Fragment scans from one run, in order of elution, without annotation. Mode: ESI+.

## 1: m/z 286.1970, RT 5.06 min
104.045 1, 106.063 1, 119.069 2, 146.063 23, 147.067 4
159.072 2, 160.042 1, 172.080 2, 174.057 10, 175.065 59
176.069 7, 183.066 2, 186.058 100, 187.059 13, 188.073 17
189.079 2, 193.064 1, 198.096 2, 199.062 2, 200.073 4
202.091 5, 203.090 1, 204.088 1, 214.091 2, 216.096 3
228.131 2, 276.845 1, 284.164 2

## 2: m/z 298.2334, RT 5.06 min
96.991 2, 143.072 3, 145.057 2, 157.044 3, 158.058 5
159.070 97, 160.078 3, 162.060 2, 168.081 11, 169.113 3
170.068 2, 172.079 75, 173.087 5, 182.118 2, 184.079 100
185.086 72, 186.093 19, 186.218 3, 189.082 2, 198.096 14
199.100 4, 200.109 4, 202.085 2, 219.120 2, 270.192 3
279.098 2, 283.288 3, 296.220 2

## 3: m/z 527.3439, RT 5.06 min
169.050 4, 187.068 11, 193.082 6, 211.134 70, 212.136 10
213.133 5, 245.043 5, 257.175 6, 263.127 4, 274.148 5
284.717 5, 287.114 4, 298.209 7, 301.151 6, 305.139 4
337.157 4, 357.190 50, 358.196 6, 380.245 4, 381.008 5
381.266 100, 382.264 30, 391.161 7, 419.176 8, 423.284 4
437.192 4, 524.666 4, 525.388 6

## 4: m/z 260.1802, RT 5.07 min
146.061 31, 147.072 60, 148.086 16, 158.060 15, 175.069 100
180.959 11, 186.053 56, 188.073 35, 198.981 16, 200.079 14
216.974 11, 258.145 22

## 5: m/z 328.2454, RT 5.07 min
107.090 6, 142.068 6, 144.096 6, 146.061 8, 158.052 7
159.067 32, 172.078 100, 173.100 12, 175.068 14, 176.071 6
184.080 8, 185.089 5, 186.091 8, 188.067 6, 189.073 8
196.087 8, 198.094 14, 199.103 13, 200.101 7, 211.100 6
215.091 6, 216.102 12, 244.130 10, 259.162 6, 310.226 6
310.316 6, 325.242 6, 326.247 42

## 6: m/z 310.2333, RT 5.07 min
95.086 14, 120.044 14, 139.038 17, 146.065 28, 159.071 97
160.078 15, 162.060 16, 172.079 100, 173.085 19, 174.053 14
175.070 13, 176.076 15, 183.126 15, 184.074 29, 186.085 32
188.072 24, 196.069 15, 197.088 29, 198.120 19, 199.075 26
202.104 15, 210.095 35, 211.099 17, 219.177 17, 224.111 13
225.123 14, 227.098 13, 243.143 15

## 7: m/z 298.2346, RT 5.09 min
145.052 3, 156.087 4, 158.064 3, 159.071 86, 160.074 12
168.083 15, 172.078 50, 173.081 10, 183.068 4, 184.079 100
185.085 54, 186.093 20, 187.089 2, 198.094 16, 200.108 2
212.112 3, 214.127 3

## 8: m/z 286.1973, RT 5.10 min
85.014 2, 133.053 2, 137.008 3, 146.059 11, 147.068 5
158.056 2, 162.060 2, 169.038 2, 174.059 12, 175.065 89
176.070 16, 184.085 5, 185.081 2, 186.058 100, 187.061 11
188.074 23, 189.081 6, 200.073 3, 201.079 8, 202.088 12
203.083 2, 204.099 4, 214.089 6, 228.059 2, 230.124 2
240.181 3, 244.168 2, 282.163 2

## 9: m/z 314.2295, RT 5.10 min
126.993 5, 132.048 5, 146.060 26, 147.073 6, 158.063 8
159.071 44, 160.082 6, 162.058 12, 172.076 32, 173.083 12
174.057 14, 175.065 100, 176.070 12, 177.064 6, 182.919 5
184.074 7, 186.065 11, 188.071 52, 189.080 20, 199.074 9
202.090 7, 214.132 7, 216.105 7, 224.168 5, 226.090 13
245.105 9, 263.120 7, 312.202 15

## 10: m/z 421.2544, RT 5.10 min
87.906 10, 100.021 7, 146.985 33, 147.985 8, 155.952 10
202.983 9, 209.086 9, 209.999 8, 211.990 8, 214.195 8
221.053 31, 222.063 21, 247.075 21, 250.957 8, 289.008 42
290.003 12, 291.010 10, 293.004 26, 297.076 7, 301.019 8
307.017 26, 321.142 100, 322.000 8, 323.156 7, 333.972 12
347.202 13, 376.971 10, 419.271 15

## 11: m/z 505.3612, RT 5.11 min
69.069 6, 93.073 13, 95.086 9, 97.067 11, 107.089 12
109.100 4, 111.114 7, 112.087 3, 125.096 4, 135.120 35
136.122 3, 153.129 100, 154.132 20, 159.072 4, 163.157 4
171.140 98, 172.146 16, 181.156 3, 232.091 4, 277.185 3
278.088 3, 295.277 4, 303.094 5, 315.185 3, 323.099 5
342.267 4, 451.202 3, 503.379 3

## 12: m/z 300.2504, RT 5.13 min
158.062 2, 159.071 72, 160.073 10, 168.084 4, 172.079 52
173.084 9, 174.094 2, 175.087 2, 184.079 31, 185.086 22
186.092 9, 198.094 2, 242.160 2, 298.219 100

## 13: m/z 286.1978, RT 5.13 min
114.959 3, 130.063 4, 133.053 3, 146.061 23, 147.071 8
149.953 3, 153.044 3, 159.071 3, 162.060 4, 170.059 4
174.056 7, 175.065 72, 176.069 8, 184.081 4, 185.948 3
186.058 100, 187.061 16, 188.072 50, 189.086 11, 198.091 6
200.070 14, 201.083 6, 202.089 12, 203.088 4, 228.107 3
283.191 4, 284.211 5, 284.329 3

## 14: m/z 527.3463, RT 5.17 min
85.031 6, 124.992 6, 129.047 6, 151.040 6, 169.052 14
170.050 10, 185.019 6, 187.060 12, 211.131 100, 212.135 38
263.062 6, 263.119 7, 301.232 6, 305.131 6, 307.168 6
310.349 6, 331.144 6, 339.019 8, 357.193 95, 358.190 16
359.225 7, 363.249 7, 373.156 6, 381.265 92, 382.264 40
383.171 6, 384.207 9, 409.174 11

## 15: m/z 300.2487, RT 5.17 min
146.064 10, 159.072 93, 160.080 13, 162.059 8, 172.075 39
173.085 16, 175.065 7, 184.081 47, 185.084 26, 188.075 7
189.073 6, 198.091 7, 200.078 8, 214.119 6, 228.145 7
233.130 9, 263.116 6, 296.208 6, 298.220 100

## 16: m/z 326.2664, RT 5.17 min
130.074 4, 146.061 3, 156.087 6, 158.068 3, 159.072 57
160.076 21, 163.018 4, 172.077 70, 173.082 17, 182.103 4
183.070 9, 184.079 31, 185.080 11, 186.094 7, 190.035 4
196.078 3, 198.093 70, 199.103 12, 201.108 4, 210.097 8
212.100 4, 224.112 11, 226.119 3, 238.110 4, 242.158 4
256.163 4, 272.167 3, 324.234 100

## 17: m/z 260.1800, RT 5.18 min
146.061 19, 147.066 28, 160.070 23, 174.055 27, 175.063 97
176.071 46, 186.053 27, 187.062 18, 188.074 100, 201.080 29
202.094 21, 211.118 21, 219.875 35, 243.172 20

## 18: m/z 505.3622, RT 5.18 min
69.072 1, 73.034 2, 83.089 2, 85.025 5, 93.071 2
95.086 2, 97.069 3, 101.050 1, 107.086 3, 109.108 2
111.112 7, 112.053 1, 112.120 2, 129.098 2, 135.119 26
136.120 3, 145.107 1, 153.130 100, 154.131 4, 155.141 2
171.141 45, 172.149 5, 189.155 2, 230.075 1, 250.260 1
260.167 2, 316.215 2, 404.880 2

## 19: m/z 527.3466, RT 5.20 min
128.065 4, 169.055 9, 183.109 5, 187.060 8, 189.012 3
193.126 3, 203.029 3, 205.077 3, 211.133 56, 212.138 5
233.024 4, 240.962 3, 245.039 7, 263.045 5, 295.135 3
312.126 3, 313.129 4, 329.153 4, 357.191 78, 358.197 7
361.152 3, 381.262 100, 382.270 19, 383.174 6, 385.189 5
411.211 4, 426.253 3, 434.247 4

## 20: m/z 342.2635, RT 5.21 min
158.068 31, 159.070 100, 160.076 21, 172.079 93, 173.086 19
175.071 37, 176.079 24, 184.076 68, 185.089 19, 186.091 45
188.075 32, 189.000 18, 197.088 31, 198.097 82, 199.124 24
200.100 35, 202.099 19, 210.095 36, 212.107 18, 222.102 17
224.111 35, 226.129 21, 242.120 21, 244.135 39, 296.209 17
297.175 18, 324.238 36, 340.233 59

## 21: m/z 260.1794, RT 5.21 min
107.050 16, 136.077 14, 136.926 19, 147.071 40, 148.071 26
175.061 100, 176.067 49, 186.079 19, 188.075 36, 189.086 19
190.074 17, 202.085 18, 203.092 18, 258.155 18

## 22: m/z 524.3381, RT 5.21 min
71.051 9, 97.066 7, 98.099 8, 135.118 13, 145.023 7
153.133 9, 169.047 6, 171.145 8, 203.029 10, 205.041 8
211.134 69, 239.117 6, 245.034 7, 245.109 10, 287.098 6
295.101 6, 299.092 7, 323.133 11, 341.183 8, 357.189 71
358.190 12, 374.278 8, 381.263 100, 399.257 6, 411.206 6
415.231 6, 429.258 8, 491.234 6

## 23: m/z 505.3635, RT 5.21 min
71.086 2, 73.023 2, 83.051 2, 83.091 4, 85.031 2
87.083 2, 93.070 7, 95.086 1, 97.066 8, 98.067 1
107.089 2, 109.107 2, 110.105 2, 111.114 4, 115.082 5
129.103 2, 135.119 28, 136.122 2, 153.131 100, 154.131 4
155.137 2, 171.140 46, 172.143 3, 173.157 1, 177.783 2
190.030 1, 324.107 2, 414.297 2

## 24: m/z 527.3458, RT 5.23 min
85.031 8, 95.092 6, 116.021 6, 147.080 7, 183.100 6
187.059 10, 195.026 6, 211.132 93, 212.136 7, 213.132 6
239.036 7, 245.035 5, 245.135 8, 272.147 7, 292.175 7
299.123 6, 301.144 7, 311.102 6, 328.113 7, 357.191 96
357.379 6, 358.190 20, 381.263 100, 382.266 14, 383.296 5
410.182 7, 440.289 6, 465.888 5

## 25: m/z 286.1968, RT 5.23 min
104.051 6, 114.959 5, 116.055 5, 128.051 7, 130.071 4
133.053 4, 146.063 20, 147.085 8, 155.093 4, 159.063 5
172.077 4, 174.057 13, 175.067 74, 176.078 12, 178.064 4
183.066 4, 186.058 100, 187.061 19, 188.073 30, 189.091 4
197.088 5, 198.091 5, 201.089 5, 226.129 4, 228.175 4
255.104 5, 284.201 4, 284.335 14

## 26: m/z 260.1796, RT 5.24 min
93.059 21, 130.049 20, 136.077 15, 146.065 18, 147.067 33
159.072 16, 175.066 100, 176.066 17, 186.058 14, 188.076 26
200.088 13, 208.975 14, 215.147 14, 242.111 14, 258.147 20

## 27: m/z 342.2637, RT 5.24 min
83.086 38, 102.110 34, 120.051 33, 126.971 31, 158.063 38
159.071 46, 172.082 100, 173.081 37, 179.035 33, 183.074 49
184.085 32, 185.081 55, 187.093 43, 196.069 30, 198.091 32
200.079 30, 209.095 33, 210.095 36, 213.077 31, 214.120 60
227.098 33, 232.110 33, 238.121 50, 287.142 50, 296.293 69
301.144 87, 324.241 44, 340.233 81

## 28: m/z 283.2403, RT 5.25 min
114.966 9, 122.050 13, 146.064 31, 149.026 12, 168.087 18
171.025 18, 175.064 74, 176.071 14, 184.085 10, 186.059 100
187.927 11, 188.085 14, 189.091 12, 192.081 13, 200.070 14
202.088 25, 203.101 14, 229.129 14, 260.158 17, 268.176 12

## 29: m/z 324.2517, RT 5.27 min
98.985 3, 130.074 5, 144.043 4, 145.054 3, 146.064 3
158.065 7, 159.071 47, 160.079 13, 168.081 5, 169.083 3
170.062 3, 172.079 100, 173.084 12, 183.071 9, 184.079 45
185.085 18, 186.092 4, 190.030 3, 196.080 5, 198.093 89
199.101 10, 200.114 10, 210.096 6, 211.102 4, 214.117 3
225.116 12, 226.119 4, 256.187 3

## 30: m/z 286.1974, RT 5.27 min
93.058 3, 120.842 3, 146.062 20, 147.070 17, 156.079 4
159.071 10, 162.059 5, 168.087 4, 172.083 3, 173.098 3
174.058 6, 175.063 57, 176.074 10, 184.080 3, 186.060 100
187.061 13, 188.074 21, 189.080 18, 198.091 3, 200.074 4
201.077 6, 202.091 15, 214.088 5, 215.094 3, 229.100 3
247.151 3, 248.741 3, 258.187 4

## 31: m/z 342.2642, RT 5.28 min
135.120 26, 144.050 19, 146.065 30, 158.060 21, 159.066 91
160.089 32, 172.079 46, 175.066 100, 186.096 31, 188.075 19
198.100 44, 199.097 29, 202.094 20, 210.100 29, 212.116 31
219.176 20, 227.059 21, 228.146 53, 233.140 19, 244.128 24
246.134 22, 281.136 20, 282.184 23, 296.294 35, 324.232 58
325.244 37, 331.110 24, 340.231 51

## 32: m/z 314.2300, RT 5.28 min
93.077 7, 115.014 6, 118.062 6, 128.050 7, 146.067 14
147.072 14, 149.026 8, 151.048 6, 170.065 6, 172.085 7
174.059 8, 175.065 100, 177.070 6, 187.062 8, 188.069 9
189.079 7, 199.068 15, 200.070 11, 202.091 6, 209.081 13
217.040 9, 227.099 8, 255.175 7, 260.065 6, 263.121 8
288.233 7, 296.198 12, 312.209 19

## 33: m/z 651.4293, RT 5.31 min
108.095 7, 111.050 10, 129.056 18, 135.123 22, 136.125 10
153.052 10, 153.131 63, 154.132 17, 155.133 5, 159.072 7
171.142 100, 172.143 9, 189.148 12, 239.094 26, 257.103 9
259.151 8, 274.148 7, 276.117 7, 287.185 6, 326.255 7
327.271 6, 341.277 6, 427.253 7, 649.454 22

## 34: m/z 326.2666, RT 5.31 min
116.055 9, 146.030 6, 159.070 30, 160.076 12, 172.077 72
173.085 21, 174.064 7, 175.072 7, 176.079 7, 183.074 6
184.077 7, 185.086 14, 186.097 16, 191.041 6, 198.096 16
199.100 8, 200.070 14, 206.037 6, 207.127 7, 210.096 8
211.137 9, 214.129 8, 224.101 10, 227.136 7, 228.107 8
240.141 10, 266.883 6, 324.234 100

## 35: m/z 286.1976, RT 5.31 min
93.059 9, 104.051 6, 107.083 9, 114.966 6, 130.067 6
146.069 8, 147.070 22, 148.063 7, 159.072 12, 162.052 14
167.138 6, 173.081 7, 174.055 12, 175.065 100, 176.071 14
186.057 87, 187.059 12, 188.074 26, 189.073 7, 191.086 8
192.065 10, 198.100 8, 200.082 11, 214.096 13, 215.069 6
249.143 6, 270.194 8, 284.337 20

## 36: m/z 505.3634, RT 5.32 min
69.069 1, 83.087 1, 87.083 2, 95.087 4, 97.066 5
101.063 1, 107.089 5, 109.104 2, 111.118 6, 135.119 29
136.124 3, 153.131 100, 154.132 9, 171.141 53, 172.142 5
189.149 2, 190.158 1

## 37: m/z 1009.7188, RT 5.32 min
97.065 1, 111.046 2, 129.056 3, 135.120 4, 147.066 2
153.054 1, 153.130 47, 154.134 6, 171.068 1, 171.142 100
172.144 11, 189.152 32, 190.154 3, 201.081 2, 239.095 9
257.107 3, 275.114 4, 276.124 2, 293.126 7, 294.133 1
323.265 3, 341.270 13, 342.273 2, 359.281 12, 360.287 2

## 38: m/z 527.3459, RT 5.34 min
85.032 4, 133.105 3, 139.008 4, 153.109 4, 158.999 3
169.049 12, 187.061 22, 203.020 3, 211.133 54, 212.141 10
227.107 3, 242.151 3, 245.035 3, 249.110 4, 251.180 5
270.194 6, 281.136 3, 317.123 3, 357.190 81, 358.211 5
368.261 6, 373.161 5, 381.262 100, 382.264 14, 383.273 9
394.812 4, 411.214 4, 496.831 3

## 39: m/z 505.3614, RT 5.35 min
71.054 2, 81.076 2, 83.086 5, 93.074 2, 97.067 7
98.030 2, 107.087 4, 109.103 3, 111.050 2, 111.119 7
115.076 5, 121.101 2, 125.125 3, 127.036 2, 135.122 16
136.130 2, 153.130 100, 154.129 10, 155.130 3, 163.144 3
171.141 64, 172.157 4, 207.054 2, 211.109 2, 215.990 2
219.054 3, 306.175 2, 333.201 3

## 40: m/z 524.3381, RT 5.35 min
112.121 14, 135.122 15, 153.132 34, 158.991 10, 171.138 10
187.072 14, 211.135 76, 212.138 17, 263.127 14, 281.157 17
309.183 11, 315.177 8, 324.211 11, 327.121 10, 331.145 13
350.237 10, 357.192 100, 368.236 10, 381.265 74, 382.262 11
397.235 15, 415.235 10, 423.253 10, 439.220 13, 464.225 9
479.287 12, 521.358 14

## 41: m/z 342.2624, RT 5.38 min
132.048 19, 144.057 17, 148.032 18, 158.065 18, 159.070 94
160.076 15, 162.060 50, 170.109 14, 172.078 90, 173.096 19
175.066 100, 176.065 24, 177.036 18, 184.076 14, 186.097 41
188.074 41, 198.092 28, 200.097 17, 210.101 11, 212.101 13
214.120 23, 224.111 14, 230.114 11, 245.139 15, 268.155 14
324.237 61, 325.236 14, 340.255 15

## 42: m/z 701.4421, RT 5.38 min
147.072 13, 158.157 12, 207.173 11, 239.105 13, 290.044 11
315.107 98, 316.076 16, 333.113 19, 341.289 10, 357.190 31
359.168 11, 385.221 12, 391.161 13, 409.297 100, 409.485 10
410.301 36, 414.232 12, 428.005 10, 495.298 9, 503.239 25
504.249 12, 508.219 16, 531.273 17, 555.137 9, 555.346 36
557.344 9, 589.314 15, 655.357 10

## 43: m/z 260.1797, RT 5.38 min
131.076 10, 135.120 7, 146.062 35, 147.066 33, 159.096 9
160.078 7, 162.060 9, 175.065 100, 176.068 34, 186.097 11
188.073 21, 189.085 11, 200.070 10, 258.147 36

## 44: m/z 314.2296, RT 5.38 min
132.074 12, 135.098 16, 146.063 28, 160.974 16, 161.047 16
170.092 16, 172.077 34, 174.055 16, 175.066 100, 176.074 18
184.080 27, 185.089 11, 186.058 29, 188.071 69, 194.102 10
197.134 14, 198.101 23, 199.062 12, 202.086 21, 208.073 11
209.086 11, 212.073 19, 227.093 14, 228.117 14, 256.147 14
271.159 11, 296.327 21, 312.227 64

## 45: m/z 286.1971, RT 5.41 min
146.065 3, 147.071 15, 159.069 3, 160.070 4, 161.055 3
162.060 4, 170.092 4, 172.085 4, 173.921 3, 174.060 14
175.065 100, 176.071 18, 186.056 82, 187.062 18, 188.073 24
189.082 3, 190.091 3, 192.082 4, 198.130 4, 199.070 3
200.070 15, 201.081 7, 202.085 18, 214.099 4, 217.115 4
242.140 4, 284.335 18

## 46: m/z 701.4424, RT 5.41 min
159.071 8, 161.136 6, 211.131 8, 213.011 6, 239.167 10
263.044 12, 289.208 5, 297.098 5, 314.111 5, 315.107 79
316.114 10, 333.121 19, 357.189 5, 358.190 6, 361.164 5
369.166 6, 385.212 6, 409.293 100, 410.294 25, 411.189 7
503.242 20, 504.254 6, 519.269 5, 531.292 13, 555.355 36
556.350 6, 557.373 7, 614.788 8

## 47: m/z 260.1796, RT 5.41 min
116.069 9, 146.069 8, 147.070 18, 175.065 100, 176.064 25
188.074 16, 189.101 11, 245.115 8

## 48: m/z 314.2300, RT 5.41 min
120.044 26, 144.088 15, 146.068 32, 147.071 33, 159.071 20
174.064 18, 175.061 100, 176.071 45, 184.076 22, 185.092 18
186.055 88, 188.070 86, 189.080 88, 192.073 23, 198.110 22
200.057 14, 201.081 24, 202.085 42, 212.138 15, 214.083 19
230.114 26, 263.116 15, 270.068 16, 283.159 26, 296.329 40
298.231 15, 312.235 52

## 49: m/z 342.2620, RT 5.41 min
109.098 42, 158.060 48, 159.066 26, 170.092 29, 172.085 30
175.066 49, 176.071 48, 184.079 42, 186.096 43, 188.072 38
199.133 43, 201.072 31, 202.112 30, 240.240 43, 244.136 29
258.160 31, 283.256 53, 296.296 27, 301.133 30, 310.214 25
311.124 25, 311.889 34, 324.245 100, 324.360 45

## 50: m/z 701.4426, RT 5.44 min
111.050 12, 151.040 6, 163.051 6, 169.044 5, 187.051 8
207.022 5, 211.133 22, 212.138 10, 229.071 5, 246.034 5
288.212 5, 315.109 100, 316.107 28, 317.121 10, 333.119 15
337.152 6, 357.188 18, 385.215 8, 409.292 92, 410.295 18
481.241 6, 501.287 6, 503.250 38, 504.248 10, 531.267 12
538.234 6, 555.349 27, 556.349 28

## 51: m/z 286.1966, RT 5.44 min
119.075 8, 130.085 5, 146.062 7, 147.072 10, 156.087 7
159.071 5, 160.078 4, 161.047 6, 163.108 7, 174.058 14
175.066 100, 176.065 8, 182.066 7, 186.058 58, 187.070 16
188.071 45, 189.082 8, 200.070 19, 201.079 17, 202.085 7
203.101 12, 209.786 9, 216.102 7, 229.109 5, 284.336 23

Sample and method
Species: Pseudomonas aeruginosa
Acquired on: microTOF LC
Extract: ethyl acetate/methanol
Genotype: transposon insertion mutant from library
Strain: PA14
Dataset: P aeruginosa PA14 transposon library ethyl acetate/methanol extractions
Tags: proteomics
